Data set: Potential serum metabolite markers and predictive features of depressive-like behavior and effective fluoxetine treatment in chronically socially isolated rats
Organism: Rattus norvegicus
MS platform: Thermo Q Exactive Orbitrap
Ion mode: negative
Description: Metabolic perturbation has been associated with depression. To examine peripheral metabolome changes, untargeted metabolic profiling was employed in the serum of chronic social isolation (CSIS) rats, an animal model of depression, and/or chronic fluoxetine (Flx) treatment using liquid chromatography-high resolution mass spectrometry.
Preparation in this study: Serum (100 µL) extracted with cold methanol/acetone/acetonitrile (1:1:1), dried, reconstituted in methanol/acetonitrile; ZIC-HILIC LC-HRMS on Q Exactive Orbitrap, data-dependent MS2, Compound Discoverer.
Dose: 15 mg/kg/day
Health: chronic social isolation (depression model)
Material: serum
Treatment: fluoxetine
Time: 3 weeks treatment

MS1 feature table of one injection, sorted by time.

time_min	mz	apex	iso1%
3.45	265.075	7.0e4	-
3.45	158.083	6.0e4	-
3.51	75.009	5.2e5	-
3.51	496.273	5.0e5	20
3.51	115.041	4.8e5	-
3.51	323.059	4.7e5	-
3.51	160.062	4.7e5	-
3.51	145.052	4.2e5	-
3.51	71.014	3.9e5	-
3.51	164.036	3.9e5	-
3.51	131.036	3.7e5	-
3.51	146.047	3.3e5	-
3.51	284.968	3.2e5	-
3.51	134.050	3.1e5	-
3.51	101.025	2.7e5	-
3.51	149.046	2.7e5	-
3.51	253.035	2.6e5	-
3.51	178.052	2.6e5	-
3.51	133.015	2.3e5	-
3.51	403.197	2.3e5	-
3.51	323.117	2.3e5	-
3.51	152.012	2.2e5	-
3.51	83.025	2.1e5	-
3.51	345.155	2.1e5	-
3.51	113.026	2.0e5	-
3.51	164.052	1.9e5	-
3.51	293.176	1.8e5	-
3.51	265.147	1.8e5	-
3.51	187.098	1.5e5	-
3.51	412.117	1.5e5	-
3.51	512.269	1.4e5	-
3.51	325.184	1.4e5	-
3.51	131.073	1.4e5	-
3.51	159.067	1.3e5	-
3.51	205.072	1.3e5	-
3.51	174.078	1.2e5	-
3.51	255.992	1.1e5	-
3.51	159.031	1.0e5	-
3.51	311.168	1.0e5	-
3.51	361.150	1.0e5	-
3.51	108.023	1.0e5	-
3.51	175.062	8.0e4	-
3.51	140.987	7.5e4	-
3.51	189.077	7.1e4	-
3.51	143.036	6.5e4	-
3.51	151.041	5.9e4	-
3.51	183.005	4.8e4	-
3.51	122.001	4.4e4	-
3.51	124.973	4.4e4	-
3.51	111.021	4.3e4	-
3.56	119.031	5.2e5	-
3.56	86.000	5.0e5	-
3.56	162.057	4.7e5	-
3.56	230.997	4.5e5	-
3.56	91.004	4.3e5	-
3.56	199.073	4.3e5	-
3.56	79.957	4.0e5	-
3.56	150.057	3.6e5	-
3.56	100.005	2.3e5	-
3.56	99.010	2.3e5	-
3.56	171.984	2.3e5	-
3.56	72.993	2.2e5	-
3.56	165.023	2.1e5	-
3.56	96.010	1.8e5	-
3.56	205.036	1.8e5	-
3.56	688.936	1.7e5	-
3.56	203.057	1.6e5	-
3.56	63.992	1.5e5	-
3.56	201.023	1.5e5	-
3.56	79.958	1.5e5	-
3.56	163.062	1.5e5	-
3.56	130.052	1.4e5	-
3.56	119.071	1.3e5	-
3.56	120.902	1.3e5	-
3.56	166.052	1.1e5	-
3.56	267.072	1.1e5	-
3.56	104.044	1.1e5	-
3.56	291.108	9.8e4	-
3.56	130.931	9.6e4	-
3.56	198.023	9.3e4	-
3.56	231.932	8.0e4	-
3.56	105.020	7.8e4	-
3.56	157.873	7.7e4	-
3.56	114.021	5.8e4	-
3.56	85.030	5.5e4	-
3.61	203.002	1.4e5	-
3.61	218.997	1.4e5	-
3.61	246.008	1.3e5	-
3.61	155.875	9.7e4	-
3.61	162.983	7.9e4	-
3.61	240.978	6.4e4	-
3.61	62.985	5.5e4	-
3.61	150.999	5.0e4	-
3.67	134.896	4.3e5	-
3.67	287.058	4.2e5	-
3.67	178.881	1.9e5	-
3.67	115.022	1.3e5	-
3.67	188.950	1.1e5	-
3.67	286.061	1.1e5	-
3.67	182.032	9.0e4	-
